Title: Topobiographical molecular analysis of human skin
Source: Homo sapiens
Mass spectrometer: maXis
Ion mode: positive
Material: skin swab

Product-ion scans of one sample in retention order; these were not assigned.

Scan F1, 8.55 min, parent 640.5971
{"mass": [623.5060, 624.5164, 625.5166, 341.3395, 221.1366, 309.1867, 371.2250, 217.1504, 133.0832, 338.1180, 111.1200, 356.7847, 110.0641, 111.0844, 147.1181, 257.1945, 135.0802, 222.1451, 241.1983, 315.1483, 589.4606, 159.0298, 233.0693, 251.1779, 347.3164, 353.2188, 354.3589, 509.3842, 638.5034, 215.1830, 240.2697, 622.4861, 141.1601, 390.2310, 465.3124, 525.4214],
 "intensity": [1.00, 0.31, 0.30, 0.28, 0.27, 0.23, 0.23, 0.20, 0.19, 0.19, 0.18, 0.18, 0.17, 0.17, 0.17, 0.17, 0.16, 0.16, 0.16, 0.16, 0.16, 0.16, 0.16, 0.16, 0.16, 0.16, 0.16, 0.16, 0.16, 0.15, 0.15, 0.15, 0.14, 0.14, 0.14, 0.14]}

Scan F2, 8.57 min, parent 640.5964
{"mass": [623.5093, 624.5128, 133.0837, 625.5173, 371.2295, 177.1099, 265.1758, 385.3691, 342.3446, 638.5728, 221.1414, 183.2118, 353.2147, 169.1892, 269.7190, 96.0888, 183.1095, 283.2601, 638.4628, 330.2129, 332.8702, 415.8226, 167.1754, 278.1997, 607.4697, 430.4131, 434.3428, 490.4160, 137.1285, 342.1225, 347.2758, 535.4387, 572.0057, 111.0803, 124.0871, 209.1217],
 "intensity": [1.00, 0.47, 0.17, 0.17, 0.16, 0.15, 0.13, 0.12, 0.11, 0.10, 0.10, 0.09, 0.08, 0.08, 0.08, 0.08, 0.08, 0.08, 0.08, 0.07, 0.07, 0.07, 0.07, 0.07, 0.07, 0.07, 0.07, 0.07, 0.06, 0.06, 0.06, 0.06, 0.06, 0.06, 0.06, 0.06]}

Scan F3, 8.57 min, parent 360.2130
{"mass": [163.0756, 105.0323, 164.0790, 236.9895, 165.0878, 92.0603, 295.1791, 106.0331, 107.9674, 149.1316, 305.1724],
 "intensity": [1.00, 0.34, 0.13, 0.03, 0.03, 0.03, 0.03, 0.02, 0.02, 0.02, 0.02]}

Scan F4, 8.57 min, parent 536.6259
{"mass": [284.2895, 520.5173, 137.1355, 193.1253, 330.8780, 333.1895, 408.2993, 157.1224, 261.2410, 99.0504, 163.1102, 201.1370, 372.0119, 533.4095, 111.0824, 141.0870, 155.1101, 267.1877, 311.2216, 353.0652, 495.3998, 143.0826, 307.1798, 173.1576, 337.0952, 455.3771, 517.4896, 285.2941, 233.1729, 534.3826, 516.4697],
 "intensity": [1.00, 0.53, 0.38, 0.33, 0.33, 0.33, 0.33, 0.32, 0.32, 0.30, 0.30, 0.30, 0.30, 0.30, 0.29, 0.29, 0.29, 0.29, 0.29, 0.29, 0.29, 0.27, 0.27, 0.26, 0.26, 0.26, 0.26, 0.25, 0.23, 0.22, 0.18]}

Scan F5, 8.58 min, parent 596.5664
{"mass": [579.4836, 580.4801, 177.1110, 327.1998, 581.4907, 133.0850, 385.3645, 341.3409, 297.3200, 221.1324, 161.1184, 265.1636, 535.4536, 97.0658, 269.2563, 283.2688, 134.0907, 141.1126, 593.4507, 141.1625, 261.0963, 266.1681, 294.1823, 333.3165, 401.3383, 582.4721, 127.1468, 195.1239, 245.1236, 265.1990, 281.2491, 165.0943, 201.1680, 211.1681, 307.2529, 309.1798],
 "intensity": [1.00, 0.34, 0.19, 0.19, 0.13, 0.09, 0.08, 0.06, 0.05, 0.05, 0.04, 0.04, 0.04, 0.03, 0.03, 0.03, 0.03, 0.03, 0.03, 0.03, 0.03, 0.03, 0.03, 0.03, 0.03, 0.03, 0.03, 0.03, 0.03, 0.03, 0.03, 0.03, 0.03, 0.03, 0.03, 0.03]}

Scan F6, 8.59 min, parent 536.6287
{"mass": [284.2938, 285.2993, 534.2960, 121.1019, 422.2411, 93.0685, 201.1510, 173.1536, 102.0910, 265.9572, 299.1962, 319.2227, 133.1002, 231.1912, 419.3452, 493.3262, 111.1180, 247.2450, 326.3436, 341.3321, 261.1092, 293.2044, 520.5057, 337.1061],
 "intensity": [1.00, 0.38, 0.34, 0.31, 0.31, 0.28, 0.28, 0.27, 0.26, 0.25, 0.25, 0.25, 0.24, 0.24, 0.24, 0.24, 0.23, 0.23, 0.23, 0.23, 0.22, 0.22, 0.20, 0.16]}

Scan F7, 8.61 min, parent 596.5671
{"mass": [579.4833, 580.4850, 177.1125, 283.1464, 385.3667, 133.0866, 327.2014, 341.3364, 594.4070, 365.2777, 594.4901, 491.4279, 492.8231, 280.2364, 227.1968, 247.1638, 582.4820, 371.2568, 386.3642, 225.1903, 281.2459, 123.0395, 181.1186, 281.2040, 307.2148, 337.0916, 535.4274, 581.4816, 159.1201, 431.9056, 520.3749, 579.4100, 199.0978, 230.1615, 276.1672, 277.1461],
 "intensity": [1.00, 0.49, 0.33, 0.26, 0.21, 0.19, 0.19, 0.16, 0.16, 0.15, 0.15, 0.13, 0.13, 0.12, 0.12, 0.12, 0.12, 0.11, 0.11, 0.11, 0.11, 0.10, 0.10, 0.10, 0.10, 0.10, 0.10, 0.10, 0.10, 0.10, 0.10, 0.10, 0.09, 0.09, 0.09, 0.09]}

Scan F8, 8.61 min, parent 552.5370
{"mass": [535.4538, 536.4590, 341.3395, 283.1719, 537.4521, 133.0828, 177.1115, 239.1647, 385.3670, 163.1077, 245.1953, 253.2872, 193.0286, 386.3759, 109.0631, 173.1484, 265.1590, 301.2221, 491.4231, 193.1916, 251.2411, 255.2278, 550.4908, 262.2543, 405.3156, 534.5195, 175.0768, 469.2799, 478.8430, 528.9736, 118.9541, 141.1650, 178.1154, 277.2113, 315.2756, 154.1656],
 "intensity": [1.00, 0.33, 0.16, 0.14, 0.10, 0.07, 0.07, 0.05, 0.05, 0.04, 0.04, 0.04, 0.04, 0.04, 0.04, 0.04, 0.04, 0.04, 0.04, 0.04, 0.04, 0.04, 0.04, 0.04, 0.04, 0.04, 0.03, 0.03, 0.03, 0.03, 0.03, 0.03, 0.03, 0.03, 0.03, 0.03]}

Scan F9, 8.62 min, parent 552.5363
{"mass": [535.4572, 536.4616, 283.1729, 341.3447, 177.1142, 133.0887, 221.1357, 105.0678, 277.2156, 519.0512, 386.3875, 549.5099, 385.3618, 509.4069, 239.1565, 259.1978, 185.1357, 109.1025, 111.1138, 235.1687, 253.2843, 550.3606, 97.1011, 118.0936, 155.1076, 183.0987, 223.0946, 241.1397, 492.4391, 511.3952, 119.0951, 131.0869, 195.1171, 336.0921, 397.1668, 482.2820],
 "intensity": [1.00, 0.32, 0.21, 0.15, 0.12, 0.12, 0.11, 0.11, 0.10, 0.08, 0.08, 0.08, 0.08, 0.08, 0.07, 0.07, 0.07, 0.07, 0.07, 0.07, 0.07, 0.07, 0.06, 0.06, 0.06, 0.06, 0.06, 0.06, 0.06, 0.06, 0.06, 0.06, 0.06, 0.06, 0.06, 0.06]}

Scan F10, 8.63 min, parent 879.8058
{"mass": [451.3510, 452.3572, 469.3641, 319.2137, 470.3729, 164.1148, 771.3676, 453.3699, 264.2771, 233.0755, 669.4460, 877.1188, 149.1000, 273.1783, 349.2610, 424.3603, 429.3968, 449.1907, 147.0459, 184.1037, 210.1552, 270.2613, 311.1479, 435.0351, 441.2405, 442.3271, 511.3519, 537.3292, 109.0631, 114.0653, 276.1705, 588.4717, 598.2066, 697.6146, 869.4451, 876.4418],
 "intensity": [1.00, 0.29, 0.27, 0.12, 0.12, 0.11, 0.11, 0.10, 0.10, 0.09, 0.09, 0.09, 0.09, 0.09, 0.08, 0.08, 0.08, 0.08, 0.08, 0.08, 0.08, 0.08, 0.08, 0.08, 0.08, 0.08, 0.08, 0.08, 0.08, 0.08, 0.08, 0.08, 0.08, 0.08, 0.08, 0.08]}

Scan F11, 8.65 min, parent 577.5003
{"mass": [568.9320, 338.1039, 569.4417, 570.4326, 575.4280, 575.4005, 330.2380, 536.5714, 366.1447, 574.4776, 338.8973, 385.8014, 269.7189, 298.7390, 478.9167, 571.9119, 159.1226, 299.2447, 377.3499, 575.3535, 195.1254, 305.2487, 311.2355, 511.9004, 563.5297, 243.1787, 301.2150, 337.1002, 242.2184, 261.1075, 295.2336, 386.8018, 117.0874, 355.2279, 357.2920],
 "intensity": [1.00, 0.56, 0.56, 0.31, 0.30, 0.28, 0.27, 0.26, 0.22, 0.22, 0.21, 0.21, 0.20, 0.20, 0.20, 0.20, 0.19, 0.19, 0.19, 0.19, 0.18, 0.18, 0.18, 0.18, 0.18, 0.18, 0.18, 0.18, 0.17, 0.17, 0.17, 0.17, 0.16, 0.16, 0.16]}

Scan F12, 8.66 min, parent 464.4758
{"mass": [447.4056, 195.1230, 448.4057, 313.3068, 133.0847, 177.1107, 196.1222, 141.1631, 449.4085, 113.1329, 151.0951, 431.4140, 197.2274, 344.3106, 107.0726, 111.9874, 255.2703, 360.3807, 109.1005, 135.0896, 332.8195, 151.0071, 225.1873, 262.8858, 337.0917, 447.3259, 448.3512, 125.0606, 243.2098, 253.2558, 254.2948, 283.0026, 347.3389, 450.4433, 155.1745, 184.2116],
 "intensity": [1.00, 0.50, 0.45, 0.09, 0.09, 0.09, 0.07, 0.06, 0.06, 0.06, 0.05, 0.05, 0.04, 0.04, 0.03, 0.03, 0.03, 0.03, 0.03, 0.03, 0.03, 0.03, 0.03, 0.03, 0.03, 0.03, 0.03, 0.03, 0.03, 0.03, 0.03, 0.03, 0.03, 0.03, 0.03, 0.03]}

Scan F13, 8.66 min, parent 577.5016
{"mass": [568.9349, 365.1354, 569.4377, 571.9224, 571.4116, 337.1036, 570.4368, 298.7424, 227.2002, 572.4149, 173.1523, 231.1983, 269.7201, 270.2185, 386.3095, 115.1113, 533.6116, 117.0934, 261.1133, 233.9233, 569.9285, 575.4869, 270.7192, 284.8553, 575.4100, 243.1757, 371.2220, 528.6444, 570.9310],
 "intensity": [1.00, 0.37, 0.36, 0.35, 0.33, 0.32, 0.29, 0.28, 0.25, 0.23, 0.23, 0.21, 0.19, 0.19, 0.18, 0.18, 0.17, 0.16, 0.16, 0.15, 0.15, 0.15, 0.14, 0.14, 0.14, 0.14, 0.14, 0.14, 0.14]}

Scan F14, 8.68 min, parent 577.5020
{"mass": [568.9318, 569.4348, 115.1124, 569.9323, 173.1527, 571.4137, 327.7582, 233.1736, 571.9101, 298.7445, 231.1954, 174.1550, 337.1023, 289.2350, 572.4170, 269.7217, 117.0916, 175.1306, 243.1748, 250.1999, 273.1684, 570.4335, 261.1105, 560.4998, 135.1149, 272.1917, 365.1318],
 "intensity": [1.00, 0.96, 0.50, 0.44, 0.38, 0.32, 0.30, 0.24, 0.23, 0.20, 0.18, 0.15, 0.14, 0.13, 0.12, 0.12, 0.11, 0.11, 0.09, 0.09, 0.09, 0.09, 0.08, 0.07, 0.07, 0.07, 0.07]}

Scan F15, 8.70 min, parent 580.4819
{"mass": [577.9479, 577.4446, 569.4326, 578.4482, 568.9312, 571.9100, 173.1539, 571.4120, 231.1954, 569.9368, 115.1114, 269.7202, 405.3168, 289.2354, 578.9471, 233.1743, 272.1980, 298.7374, 214.1545, 301.2182, 241.1977, 570.4357, 299.2413, 327.7612, 174.1567, 291.2203, 243.1731, 117.0900, 347.2784, 328.2685, 175.1335, 301.7196],
 "intensity": [1.00, 0.70, 0.50, 0.44, 0.34, 0.32, 0.32, 0.28, 0.21, 0.19, 0.16, 0.12, 0.11, 0.10, 0.10, 0.09, 0.09, 0.09, 0.08, 0.08, 0.07, 0.07, 0.07, 0.07, 0.06, 0.06, 0.06, 0.06, 0.06, 0.06, 0.05, 0.05]}

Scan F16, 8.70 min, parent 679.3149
{"mass": [365.1336, 337.1045, 366.1390, 677.4644, 676.6147, 338.1056, 267.1259, 283.2622, 167.1085, 458.2881, 214.1605, 378.1384, 435.3337, 373.2694, 439.0546, 284.2676, 400.2079, 562.3976, 158.1059, 253.0691, 290.7175, 337.6723, 369.2596, 594.4775, 677.6119, 125.0969, 337.2047, 451.3593, 123.0770, 143.0826, 187.0724, 251.1769, 293.9335, 338.1730, 339.1010, 368.1491],
 "intensity": [1.00, 0.60, 0.39, 0.12, 0.11, 0.08, 0.07, 0.06, 0.05, 0.05, 0.05, 0.05, 0.05, 0.05, 0.05, 0.04, 0.04, 0.04, 0.04, 0.04, 0.04, 0.04, 0.04, 0.04, 0.04, 0.04, 0.04, 0.04, 0.04, 0.04, 0.04, 0.04, 0.04, 0.04, 0.04, 0.04]}

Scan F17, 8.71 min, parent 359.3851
{"mass": [163.0749, 105.0331, 164.0771, 106.0377, 121.0691, 118.8348, 146.8169, 121.0953, 285.1573, 107.0685, 127.0728, 205.0814, 209.1965, 95.0857, 142.9827, 343.2524],
 "intensity": [1.00, 0.30, 0.17, 0.05, 0.04, 0.03, 0.03, 0.03, 0.03, 0.03, 0.03, 0.03, 0.03, 0.03, 0.03, 0.03]}

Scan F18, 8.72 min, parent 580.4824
{"mass": [577.9494, 577.4478, 578.4483, 569.4319, 173.1543, 568.9315, 571.9108, 569.9353, 571.4111, 115.1124, 231.1947, 269.7192, 578.9531, 117.0902, 347.2788, 272.1920, 572.4161, 214.1510, 185.1330, 270.2175, 174.1558, 570.4309, 241.1207, 298.7366, 233.1738, 175.1289, 429.2745, 337.1058, 232.1985, 328.2584, 241.1961, 301.2184],
 "intensity": [1.00, 0.79, 0.70, 0.48, 0.43, 0.38, 0.29, 0.29, 0.26, 0.12, 0.12, 0.11, 0.11, 0.10, 0.10, 0.09, 0.09, 0.08, 0.08, 0.08, 0.07, 0.07, 0.07, 0.07, 0.06, 0.06, 0.06, 0.06, 0.05, 0.05, 0.05, 0.05]}

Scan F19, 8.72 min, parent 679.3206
{"mass": [365.1357, 337.1051, 366.1383, 338.1057, 284.2652, 677.4973, 367.1426, 676.5940, 283.2647, 677.4081, 266.1521, 592.4920, 663.4598, 676.4775, 337.2854, 405.1518, 677.6159, 336.0595, 356.1808, 361.2523, 668.9785, 324.1924, 325.2709, 165.0638, 307.1940, 307.2324, 415.2636, 504.3846, 523.4004, 93.0705, 229.1131, 336.2017, 363.9529, 397.3534, 403.2330, 677.4554],
 "intensity": [1.00, 0.48, 0.23, 0.16, 0.07, 0.07, 0.06, 0.06, 0.05, 0.05, 0.04, 0.04, 0.04, 0.04, 0.04, 0.04, 0.04, 0.04, 0.04, 0.04, 0.04, 0.03, 0.03, 0.03, 0.03, 0.03, 0.03, 0.03, 0.03, 0.03, 0.03, 0.03, 0.03, 0.03, 0.03, 0.03]}

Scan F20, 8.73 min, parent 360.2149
{"mass": [163.0756, 105.0335, 164.0793, 345.3335, 218.0746, 293.1740, 325.2171, 135.1063, 117.0879, 168.7990, 165.0791, 358.2928],
 "intensity": [1.00, 0.35, 0.11, 0.04, 0.03, 0.03, 0.02, 0.02, 0.02, 0.02, 0.02, 0.02]}

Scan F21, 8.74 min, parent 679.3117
{"mass": [365.1360, 337.1038, 366.1391, 338.1099, 677.4847, 283.2609, 593.4895, 209.1114, 439.1967, 272.1903, 337.8736, 367.1389, 117.0922, 133.1072, 600.9287, 676.6182, 269.7142, 284.2736, 151.0732, 358.8463, 181.1214, 227.1101, 243.0953, 299.9296, 675.4761, 677.4482, 96.0869, 198.1060, 221.1479, 257.1693, 279.2456, 119.0865, 175.1295, 365.2096, 369.4510, 407.3721],
 "intensity": [1.00, 0.50, 0.21, 0.19, 0.06, 0.05, 0.04, 0.04, 0.04, 0.04, 0.04, 0.04, 0.04, 0.04, 0.04, 0.04, 0.03, 0.03, 0.03, 0.03, 0.03, 0.03, 0.03, 0.03, 0.03, 0.03, 0.03, 0.03, 0.03, 0.03, 0.03, 0.03, 0.03, 0.03, 0.03, 0.03]}

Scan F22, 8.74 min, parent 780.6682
{"mass": [337.1056, 465.3650, 466.3790, 338.1028, 255.2309, 772.5872, 233.1698, 250.2180, 283.2572, 339.1125, 423.3414, 427.2820, 463.4021, 777.5425, 241.1924, 321.0674, 471.3039, 118.0974, 363.3046, 365.1422, 777.5860, 286.2701, 328.2541, 107.0850, 115.1116, 127.0752, 439.4051, 493.3842, 174.1652, 443.3484, 459.3107, 582.9095, 630.9440, 165.0908, 521.8732, 234.1789],
 "intensity": [1.00, 0.52, 0.47, 0.29, 0.29, 0.27, 0.21, 0.20, 0.19, 0.19, 0.19, 0.18, 0.17, 0.17, 0.16, 0.16, 0.16, 0.16, 0.15, 0.15, 0.15, 0.14, 0.14, 0.13, 0.13, 0.13, 0.13, 0.13, 0.13, 0.13, 0.13, 0.13, 0.13, 0.12, 0.12, 0.12]}

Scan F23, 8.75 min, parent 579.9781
{"mass": [577.9474, 577.4460, 569.4338, 568.9324, 571.9108, 578.4493, 173.1526, 571.4125, 231.1943, 569.9386, 560.5036, 233.1759, 115.1120, 289.2379, 272.2000, 578.4042, 570.4362, 330.2386, 99.0801, 233.2091, 269.2425, 298.7370, 327.7617, 117.0888, 141.1142, 572.4209, 260.2289, 356.7932, 405.3226, 101.0972, 174.1562, 214.1542],
 "intensity": [1.00, 0.98, 0.69, 0.65, 0.36, 0.33, 0.31, 0.28, 0.18, 0.17, 0.17, 0.16, 0.14, 0.10, 0.09, 0.07, 0.07, 0.07, 0.07, 0.07, 0.07, 0.07, 0.07, 0.06, 0.06, 0.06, 0.06, 0.06, 0.06, 0.06, 0.06, 0.06]}

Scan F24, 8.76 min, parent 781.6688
{"mass": [365.1285, 337.1018, 173.1534, 465.3621, 466.3687, 774.5509, 117.0898, 772.5858, 255.2289, 283.2620, 779.6622, 778.5341, 779.5461, 779.3514, 115.1083, 249.2218, 351.2481, 778.6149, 270.2123, 300.2704, 309.2009, 366.1324, 463.3033, 780.0121, 293.1807, 696.5751, 743.6292, 185.1195, 499.2620, 153.1280, 174.1598, 260.2072, 344.2220, 371.2395],
 "intensity": [1.00, 0.98, 0.53, 0.44, 0.44, 0.44, 0.43, 0.37, 0.36, 0.35, 0.34, 0.33, 0.31, 0.29, 0.28, 0.28, 0.28, 0.28, 0.27, 0.27, 0.27, 0.27, 0.27, 0.27, 0.26, 0.26, 0.26, 0.25, 0.25, 0.24, 0.24, 0.24, 0.24, 0.24]}

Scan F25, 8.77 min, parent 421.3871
{"mass": [217.1599, 337.1040, 191.1766, 159.1126, 171.1331, 218.1570, 175.1443, 161.1325, 195.1254, 203.1753, 217.1927, 386.2664, 419.3331, 149.0248, 213.1607, 403.3351, 176.1571, 223.1391, 105.0658, 109.1004, 204.1826, 115.0784, 123.1189, 151.0022, 163.1483, 243.1725, 294.1994, 338.1075, 377.3268, 404.3434, 76.9486, 145.0658, 231.1663, 252.8920, 371.0997, 141.1602],
 "intensity": [1.00, 0.41, 0.24, 0.19, 0.19, 0.15, 0.14, 0.13, 0.12, 0.12, 0.11, 0.11, 0.11, 0.10, 0.10, 0.10, 0.10, 0.10, 0.09, 0.09, 0.09, 0.09, 0.09, 0.09, 0.09, 0.09, 0.09, 0.09, 0.09, 0.09, 0.08, 0.08, 0.08, 0.08, 0.08, 0.08]}

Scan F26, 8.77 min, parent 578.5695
{"mass": [560.5032, 173.1520, 214.1533, 231.1948, 117.0901, 289.2397, 561.5121, 300.2950, 115.1139, 131.0841, 396.3500, 260.2353, 269.7153, 337.1015, 569.4453, 261.1143, 347.2809, 571.4089, 291.2151, 243.1760, 265.1052, 243.2100, 174.1533, 539.4190, 244.1688, 405.3273, 108.0852, 262.1963, 371.2320, 542.4928, 118.0968, 203.1554],
 "intensity": [1.00, 0.80, 0.49, 0.49, 0.30, 0.28, 0.28, 0.24, 0.23, 0.22, 0.20, 0.18, 0.18, 0.17, 0.17, 0.15, 0.15, 0.15, 0.14, 0.14, 0.14, 0.14, 0.13, 0.13, 0.12, 0.12, 0.12, 0.12, 0.12, 0.12, 0.11, 0.11]}

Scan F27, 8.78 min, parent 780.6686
{"mass": [365.1348, 778.6720, 366.1387, 115.1109, 231.1974, 255.2382, 233.1770, 778.6074, 117.0912, 173.1519, 337.1036, 269.7124, 777.5664, 178.7953, 245.1360, 435.1968, 228.1538, 297.2890, 467.3822, 488.3354, 525.2530, 610.4899, 778.4287, 289.2337, 307.1902, 311.2094, 325.1343, 427.3473, 505.3411, 278.7306, 290.2363, 356.7886, 734.5370],
 "intensity": [1.00, 0.90, 0.87, 0.70, 0.70, 0.54, 0.53, 0.51, 0.48, 0.48, 0.40, 0.34, 0.34, 0.31, 0.31, 0.31, 0.30, 0.30, 0.30, 0.30, 0.30, 0.30, 0.30, 0.29, 0.29, 0.29, 0.29, 0.29, 0.29, 0.28, 0.26, 0.26, 0.26]}

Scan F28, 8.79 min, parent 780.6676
{"mass": [115.1121, 117.0896, 173.1510, 365.1353, 255.2281, 233.1713, 175.1360, 193.1584, 159.1367, 369.2638, 231.1912, 778.6833, 300.7184, 281.1991, 711.5901, 778.5096, 291.2144, 299.1997, 309.2743, 656.4833, 773.0918, 115.0762, 227.1968, 344.8604, 366.1365, 557.4433, 609.5519, 617.5107, 779.1014, 744.1659, 777.5704],
 "intensity": [1.00, 0.92, 0.85, 0.80, 0.60, 0.56, 0.44, 0.44, 0.39, 0.38, 0.37, 0.35, 0.34, 0.29, 0.29, 0.29, 0.28, 0.28, 0.28, 0.28, 0.28, 0.27, 0.27, 0.27, 0.27, 0.27, 0.27, 0.27, 0.27, 0.26, 0.26]}

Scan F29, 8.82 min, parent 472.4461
{"mass": [337.1110, 339.3109, 315.1706, 125.0613, 437.3635, 207.1681, 404.8311, 419.3410, 144.0879, 455.3622, 215.1042, 256.9841, 267.2623, 295.2950, 143.0713, 457.3768],
 "intensity": [1.00, 0.94, 0.84, 0.75, 0.75, 0.66, 0.66, 0.66, 0.63, 0.63, 0.59, 0.59, 0.59, 0.53, 0.44, 0.41]}

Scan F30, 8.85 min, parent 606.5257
{"mass": [365.1394, 598.4546, 597.9551, 604.4642, 600.9378, 600.4299, 267.1573, 173.1523, 175.1276, 261.1084, 233.1734, 337.1017, 599.4570, 598.9714, 115.1115, 269.7176, 357.2809, 366.1397, 445.3054, 231.1908, 604.8841, 604.5497, 327.7651, 183.1041, 536.8546, 298.7429, 194.0493, 328.2667, 117.0921, 243.1788, 402.8974, 590.8762, 601.4379],
 "intensity": [1.00, 0.77, 0.65, 0.54, 0.51, 0.48, 0.42, 0.38, 0.36, 0.35, 0.31, 0.31, 0.31, 0.30, 0.29, 0.29, 0.28, 0.28, 0.28, 0.27, 0.27, 0.25, 0.23, 0.22, 0.22, 0.21, 0.20, 0.20, 0.19, 0.19, 0.19, 0.19, 0.19]}
